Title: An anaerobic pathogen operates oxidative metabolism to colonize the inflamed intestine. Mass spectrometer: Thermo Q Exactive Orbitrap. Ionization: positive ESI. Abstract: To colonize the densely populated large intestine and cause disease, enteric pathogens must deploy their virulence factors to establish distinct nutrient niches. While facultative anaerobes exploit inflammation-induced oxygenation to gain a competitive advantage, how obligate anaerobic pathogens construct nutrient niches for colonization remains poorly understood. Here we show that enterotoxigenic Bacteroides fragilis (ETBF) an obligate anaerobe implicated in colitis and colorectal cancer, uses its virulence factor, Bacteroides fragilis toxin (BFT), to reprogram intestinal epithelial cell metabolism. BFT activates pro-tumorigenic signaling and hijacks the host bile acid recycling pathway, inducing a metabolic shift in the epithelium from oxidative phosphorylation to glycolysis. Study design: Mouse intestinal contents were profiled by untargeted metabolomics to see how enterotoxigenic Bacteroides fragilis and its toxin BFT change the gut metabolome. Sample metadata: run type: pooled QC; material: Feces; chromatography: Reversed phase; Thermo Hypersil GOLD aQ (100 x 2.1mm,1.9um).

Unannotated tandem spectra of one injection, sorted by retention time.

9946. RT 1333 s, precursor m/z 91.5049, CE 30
52.0185|56
57.9864|4
59.9306|9
61.9296|4
65.0261|5
79.9969|17
89.0024|100

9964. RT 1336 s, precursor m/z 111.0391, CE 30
78.9993|22
88.0047|100
97.0098|15

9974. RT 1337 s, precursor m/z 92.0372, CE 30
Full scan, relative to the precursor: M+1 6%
52.0186|100
53.9883|5
59.9304|9
65.0261|10
79.9971|16
89.0024|65
90.0007|7
92.0373|15

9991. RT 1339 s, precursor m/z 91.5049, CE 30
52.0185|51
55.0421|8
59.9305|14
79.9969|17
84.0675|4
86.9419|4
89.0023|100

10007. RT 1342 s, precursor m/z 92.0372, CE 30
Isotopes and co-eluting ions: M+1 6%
51.0470|4
52.0185|85
59.9306|11
65.0264|6
67.0696|4
79.9973|14
89.0024|100
90.0009|9
92.0373|12

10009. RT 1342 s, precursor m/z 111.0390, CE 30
78.9993|22
88.0047|100
97.0099|15

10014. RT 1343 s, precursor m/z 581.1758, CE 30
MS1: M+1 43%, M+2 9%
123.0240|7
141.0704|2
197.0598|47
197.0801|3
208.7965|4
383.1079|2
411.1032|49
581.1761|100

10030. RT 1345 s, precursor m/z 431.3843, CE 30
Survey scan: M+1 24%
67.0546|46
81.0703|100
83.0861|34
95.0858|68
107.9668|87
152.8392|31
169.2107|30
173.1326|49
176.9938|34
193.1585|33
209.1876|67
228.1973|54
246.0145|36

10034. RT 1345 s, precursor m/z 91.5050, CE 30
52.0186|36
59.9305|8
65.0263|5
79.9970|23
89.0023|100

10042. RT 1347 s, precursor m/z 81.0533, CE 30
54.0342|20
56.9651|56
70.0127|2
79.0544|2
81.0533|100

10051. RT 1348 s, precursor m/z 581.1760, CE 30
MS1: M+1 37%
107.9671|3
123.0240|10
141.0702|3
197.0598|54
411.1027|63
581.1758|100

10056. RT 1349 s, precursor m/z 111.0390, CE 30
78.9993|21
88.0046|100
97.0097|16

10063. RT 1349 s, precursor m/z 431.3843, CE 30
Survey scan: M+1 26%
69.0755|26
81.0705|39
95.0853|28
107.9669|100
131.0866|28
209.1740|75
228.1970|33

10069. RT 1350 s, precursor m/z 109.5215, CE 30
53.9687|6
67.0544|20
67.9352|10
77.0015|9
77.9991|100
82.0146|15
85.0072|10
86.0071|14
86.9931|20
87.0044|96
100.0247|12
105.0034|12

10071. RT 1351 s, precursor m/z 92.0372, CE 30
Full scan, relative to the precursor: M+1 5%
52.0185|100
59.9304|7
65.0262|8
70.9571|5
79.9972|17
80.9963|6
82.9791|4
89.0024|86
90.0011|15
92.0373|16

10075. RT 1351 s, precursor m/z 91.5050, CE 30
52.0186|42
59.9306|8
65.0262|4
79.9968|20
88.0045|7
89.0023|100

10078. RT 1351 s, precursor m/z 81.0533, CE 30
54.0342|15
56.9651|61
70.0127|2
79.0182|3
81.0533|100

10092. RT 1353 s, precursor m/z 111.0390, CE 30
78.9993|23
88.0047|100
97.0097|14

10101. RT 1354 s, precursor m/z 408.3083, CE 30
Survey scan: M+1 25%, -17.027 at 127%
81.0190|85
94.0266|35
107.9669|78
133.0859|17
195.1237|43
206.1548|19
220.1690|25
221.1753|67
250.1779|100
250.2035|15
266.1742|38

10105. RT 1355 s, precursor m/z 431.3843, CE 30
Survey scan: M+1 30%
95.0859|33
107.9670|100
137.9549|25
244.0261|32

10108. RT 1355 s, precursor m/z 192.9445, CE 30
95.0859|4
107.9669|100
137.0964|17
154.1783|4
175.1487|9

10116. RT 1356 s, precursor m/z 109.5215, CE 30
67.0543|18
67.9348|10
68.9823|7
77.9990|97
82.0141|11
87.0044|100
100.0245|10
105.0033|12

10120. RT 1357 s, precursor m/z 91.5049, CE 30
52.0185|42
59.9304|12
79.9969|17
88.0045|8
89.0024|100

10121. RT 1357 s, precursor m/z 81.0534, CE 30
54.0342|18
56.9651|64
81.0533|100

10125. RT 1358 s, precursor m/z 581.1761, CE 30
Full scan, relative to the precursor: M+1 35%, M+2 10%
107.9668|9
123.0244|6
126.0543|4
159.0554|4
179.8783|4
197.0597|39
411.1031|38
581.1758|100

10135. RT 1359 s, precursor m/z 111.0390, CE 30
78.9993|21
88.0047|100
97.0098|12

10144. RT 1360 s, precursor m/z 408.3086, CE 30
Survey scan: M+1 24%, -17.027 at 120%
55.9630|13
81.0191|100
89.0605|17
94.0266|25
102.9897|12
107.9669|70
133.0865|14
195.1232|32
221.1754|70
250.1785|96
266.1729|29
268.9104|15
336.4121|14
337.3616|14
338.0232|16

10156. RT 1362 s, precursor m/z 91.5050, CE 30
52.0186|43
59.9305|10
65.0263|4
79.9970|14
88.0048|5
89.0023|100

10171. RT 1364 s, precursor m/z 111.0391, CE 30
78.9993|22
88.0046|100
97.0097|14

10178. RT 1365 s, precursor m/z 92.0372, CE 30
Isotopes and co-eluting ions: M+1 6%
52.0186|100
59.9305|12
65.0261|8
79.9969|19
89.0023|86
90.0014|16
92.0372|13

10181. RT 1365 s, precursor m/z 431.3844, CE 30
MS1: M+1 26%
67.0544|48
79.0544|35
81.0704|87
83.0858|75
93.0699|34
95.0857|100
97.1012|45
107.0852|33
107.9668|89
109.1008|56
123.1172|37
131.0851|38
163.1480|83
173.1326|40
175.1480|75
181.1588|52
209.1789|67
228.1954|88

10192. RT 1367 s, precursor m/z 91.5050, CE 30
52.0186|56
59.9305|12
65.0262|6
79.9971|14
88.0042|4
89.0024|100

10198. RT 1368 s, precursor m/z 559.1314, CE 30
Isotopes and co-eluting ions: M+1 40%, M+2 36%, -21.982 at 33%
80.0206|6
82.0168|6
106.0309|7
107.9664|11
458.9323|7
559.1323|100

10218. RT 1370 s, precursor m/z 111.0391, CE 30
78.9993|18
88.0047|100
97.0098|13

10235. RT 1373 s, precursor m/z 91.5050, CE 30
52.0186|37
59.9306|10
79.9971|17
88.0049|5
89.0024|100

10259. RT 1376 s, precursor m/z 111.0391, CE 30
78.9993|20
88.0046|100
97.0098|14

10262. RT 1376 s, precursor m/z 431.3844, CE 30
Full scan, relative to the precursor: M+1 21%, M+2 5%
64.9377|29
81.0704|51
83.0863|35
95.0858|47
97.1017|31
107.9668|100
110.0910|32
163.1487|40
175.0495|30
175.1469|35
213.8009|41
408.0662|34

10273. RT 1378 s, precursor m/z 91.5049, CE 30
52.0185|46
56.9652|5
59.9304|15
66.0215|6
79.9970|24
88.0046|5
89.0024|100

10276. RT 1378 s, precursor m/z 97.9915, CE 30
56.9426|19
56.9650|31
72.9370|16
77.9990|16
81.0705|100
87.0045|22

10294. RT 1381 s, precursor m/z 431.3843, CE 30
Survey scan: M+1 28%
71.0855|24
107.9668|100
189.9452|29
206.9397|31
318.2825|29

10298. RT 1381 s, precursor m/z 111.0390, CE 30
78.9992|17
88.0046|100
97.0097|14

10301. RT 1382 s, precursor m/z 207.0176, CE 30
73.0287|15
115.9642|100
161.0996|15

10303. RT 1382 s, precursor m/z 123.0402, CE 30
95.0493|100
106.0855|52

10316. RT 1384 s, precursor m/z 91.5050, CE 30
52.0186|50
59.9305|9
65.0263|4
79.9969|15
84.1189|4
88.0048|7
89.0023|100

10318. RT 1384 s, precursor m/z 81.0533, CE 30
54.0342|12
56.9651|66
70.0127|3
81.0533|100

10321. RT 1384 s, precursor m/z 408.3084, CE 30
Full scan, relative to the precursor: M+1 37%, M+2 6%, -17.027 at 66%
81.0191|85
94.0263|21
107.9668|70
128.1375|14
133.0859|25
181.9156|15
195.1229|29
221.1752|66
250.1774|100
266.1718|34
393.2811|15

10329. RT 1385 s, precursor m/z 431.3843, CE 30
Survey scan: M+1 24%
69.7067|32
78.7081|33
107.9669|100
128.4068|35
210.6333|34
218.6167|34
372.4086|35
378.5044|35

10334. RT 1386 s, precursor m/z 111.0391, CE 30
78.9993|18
88.0047|100
97.0098|13

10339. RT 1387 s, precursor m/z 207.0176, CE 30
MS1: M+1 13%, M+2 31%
73.0286|25
74.0317|15
76.9565|12
115.9642|100
129.9743|13
165.9921|15
184.0025|14

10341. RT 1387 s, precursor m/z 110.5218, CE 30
77.9991|11
78.9993|19
87.0044|12
88.0047|100
97.0097|14

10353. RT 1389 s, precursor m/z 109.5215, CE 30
67.0545|13
67.9349|8
68.9823|12
77.9991|79
82.0141|11
86.9929|22
87.0045|100
100.0244|16
105.0032|16

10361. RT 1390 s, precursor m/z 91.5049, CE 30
52.0185|48
59.9302|13
65.0261|6
79.9968|17
89.0023|100

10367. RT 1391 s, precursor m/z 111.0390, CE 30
78.9993|21
88.0046|100
97.0097|16

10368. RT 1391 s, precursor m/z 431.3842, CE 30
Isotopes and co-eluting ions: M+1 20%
81.0704|61
104.8932|35
107.9670|100
119.8417|35

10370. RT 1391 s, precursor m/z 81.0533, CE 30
54.0341|14
56.9651|59
79.0181|3
79.0545|3
81.0533|100

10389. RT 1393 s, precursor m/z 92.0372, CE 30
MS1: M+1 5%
52.0186|100
59.9305|11
65.0262|6
79.9970|19
89.0023|76
90.0009|6
92.0372|14

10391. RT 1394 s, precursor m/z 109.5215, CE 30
67.0542|13
67.9349|8
68.9821|8
77.9991|71
82.0140|9
86.9933|15
87.0045|100
96.0094|6
100.0244|10
105.0030|10

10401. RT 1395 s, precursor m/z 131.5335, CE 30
72.0808|100
86.0968|52
99.0034|43
122.0192|47

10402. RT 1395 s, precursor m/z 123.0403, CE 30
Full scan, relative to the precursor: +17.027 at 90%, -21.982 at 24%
68.9579|81
81.0709|84
95.0496|100

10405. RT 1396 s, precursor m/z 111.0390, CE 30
78.9993|20
88.0047|100
97.0098|13

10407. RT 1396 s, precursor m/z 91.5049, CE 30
52.0185|53
59.9303|12
79.9971|22
86.9415|5
88.0044|8
89.0023|100

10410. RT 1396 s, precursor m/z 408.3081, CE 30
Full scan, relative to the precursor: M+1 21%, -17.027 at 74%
81.0191|61
94.0267|23
107.9667|100
171.1227|22
195.1231|33
208.9853|60
220.8283|20
221.1750|68
250.1779|76
315.1187|22
345.3586|25

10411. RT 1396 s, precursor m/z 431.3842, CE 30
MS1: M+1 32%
62.0561|25
95.0851|28
107.9666|100
110.0679|24
231.1458|23

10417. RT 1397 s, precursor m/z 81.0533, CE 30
54.0341|15
56.9651|69
81.0533|100

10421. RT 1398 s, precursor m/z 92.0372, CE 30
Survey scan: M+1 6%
52.0185|98
59.9305|13
65.0262|7
66.0009|5
79.9970|27
89.0023|100
90.0011|11
92.0372|16

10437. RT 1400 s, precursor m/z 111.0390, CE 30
78.9993|19
88.0046|100
97.0098|13

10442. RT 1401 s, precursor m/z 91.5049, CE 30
52.0186|49
56.9651|5
59.9304|11
65.0261|5
75.0385|4
79.9967|21
89.0023|100

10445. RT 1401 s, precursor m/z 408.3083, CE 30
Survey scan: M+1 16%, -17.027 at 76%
81.0191|69
107.9670|100
109.8892|17
155.1565|15
195.1227|38
214.7543|19
221.1755|54
236.7781|16
236.9311|15
250.1782|64
266.1432|18
266.1742|18

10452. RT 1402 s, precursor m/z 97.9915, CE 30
56.9425|24
56.9651|65
72.9369|11
77.9992|16
81.0704|100
87.0044|19

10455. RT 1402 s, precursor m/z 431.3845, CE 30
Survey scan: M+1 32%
68.9099|24
107.9668|100
115.8729|24
116.9668|30
346.0533|28

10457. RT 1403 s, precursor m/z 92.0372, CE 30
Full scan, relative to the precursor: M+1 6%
52.0185|100
59.9306|13
65.0261|9
65.9375|4
66.0214|5
76.8773|6
79.9971|20
89.0023|99
90.0011|8
92.0374|16

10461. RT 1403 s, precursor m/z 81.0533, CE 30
54.0341|12
56.9651|86
70.0126|4
79.0182|4
81.0533|100

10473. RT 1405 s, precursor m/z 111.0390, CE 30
78.9993|22
88.0046|100
97.0098|15

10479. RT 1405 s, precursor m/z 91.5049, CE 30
52.0185|47
56.9650|4
59.9305|6
65.0263|7
68.0123|4
79.9971|15
89.0024|100
